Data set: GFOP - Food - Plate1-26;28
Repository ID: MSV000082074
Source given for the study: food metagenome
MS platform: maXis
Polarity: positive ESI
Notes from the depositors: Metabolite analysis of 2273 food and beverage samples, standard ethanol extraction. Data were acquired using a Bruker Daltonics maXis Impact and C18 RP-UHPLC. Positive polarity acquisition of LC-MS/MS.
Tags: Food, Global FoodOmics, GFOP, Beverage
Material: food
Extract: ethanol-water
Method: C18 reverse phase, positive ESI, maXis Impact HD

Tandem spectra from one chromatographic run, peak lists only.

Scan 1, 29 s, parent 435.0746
m/z = 120.078, 133.062, 161.060, 193.082, 215.015, 229.031, 230.031, 231.081, 243.083, 433.093
height = 45, 47, 210, 58, 171, 999, 75, 47, 188, 72

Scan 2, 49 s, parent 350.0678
m/z = 120.007, 134.004, 143.009, 148.020, 157.025, 189.004, 203.020, 205.017, 219.033, 240.038
height = 292, 382, 904, 449, 999, 366, 882, 373, 329, 390

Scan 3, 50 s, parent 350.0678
m/z = 139.002, 143.008, 144.007, 153.012, 156.997, 157.024, 158.995, 166.002, 203.019, 240.038
height = 452, 432, 353, 373, 553, 699, 367, 486, 999, 524

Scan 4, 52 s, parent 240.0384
m/z = 101.995, 111.006, 115.039, 120.007, 129.017, 133.048, 139.002, 140.006, 157.011, 157.048
height = 45, 493, 87, 106, 230, 59, 999, 64, 130, 150

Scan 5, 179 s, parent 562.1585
m/z = 133.064, 134.068, 161.059, 162.062, 193.085, 194.087
height = 132, 35, 999, 127, 615, 85

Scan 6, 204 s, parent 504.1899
m/z = 105.070, 133.064, 134.069, 161.058, 162.061, 193.084, 194.087
height = 69, 181, 28, 999, 117, 416, 73

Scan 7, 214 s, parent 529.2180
m/z = 131.048, 132.050, 137.058, 144.079, 145.084, 163.073, 164.078, 217.098, 350.142, 351.146
height = 999, 159, 168, 759, 77, 523, 104, 312, 259, 89

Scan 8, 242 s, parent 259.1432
m/z = 117.057, 130.063, 131.050, 143.072, 144.073, 154.062, 158.094, 159.098, 168.081
height = 48, 71, 57, 262, 69, 60, 999, 181, 133

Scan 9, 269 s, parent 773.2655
m/z = 165.018, 166.021, 183.028, 315.085, 316.089, 317.101
height = 254, 25, 26, 999, 157, 53

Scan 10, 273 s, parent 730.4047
m/z = 86.096, 225.124, 226.126, 243.133, 552.793, 721.894, 722.399, 722.902, 730.404
height = 142, 120, 52, 97, 60, 146, 82, 60, 999

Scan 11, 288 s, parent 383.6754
m/z = 298.132, 304.127, 313.134, 326.159, 360.674, 368.669, 369.677, 374.671, 375.174, 383.674
height = 101, 104, 96, 81, 130, 195, 178, 398, 187, 999

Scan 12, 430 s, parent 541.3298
m/z = 104.106, 146.981, 339.286, 340.293, 441.236, 485.263, 486.269, 504.346, 539.316, 541.328
height = 342, 228, 101, 52, 45, 999, 159, 55, 55, 44

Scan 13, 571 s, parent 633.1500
m/z = 223.062, 286.010, 287.005, 299.060, 301.059, 355.068, 356.071, 357.067, 373.102, 633.150
height = 100, 64, 68, 55, 62, 107, 105, 199, 53, 999

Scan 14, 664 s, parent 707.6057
m/z = 203.052, 371.169, 705.593, 707.607
height = 6, 7, 14, 999

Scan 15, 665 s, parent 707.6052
m/z = 190.902, 203.051, 705.508, 705.594, 707.606
height = 14, 12, 11, 75, 999

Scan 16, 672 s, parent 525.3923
m/z = 190.902, 381.329, 522.597, 523.598, 525.392
height = 74, 40, 999, 498, 473

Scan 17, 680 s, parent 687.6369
m/z = 685.431, 687.638
height = 273, 999

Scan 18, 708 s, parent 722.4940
m/z = 495.267, 496.267, 551.329, 552.335, 607.393, 608.391, 663.456, 664.453, 685.435, 686.440
height = 73, 25, 110, 50, 109, 41, 95, 35, 999, 268

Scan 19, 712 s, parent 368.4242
m/z = 87.978, 152.962, 173.990, 195.973, 368.425
height = 74, 63, 53, 106, 999
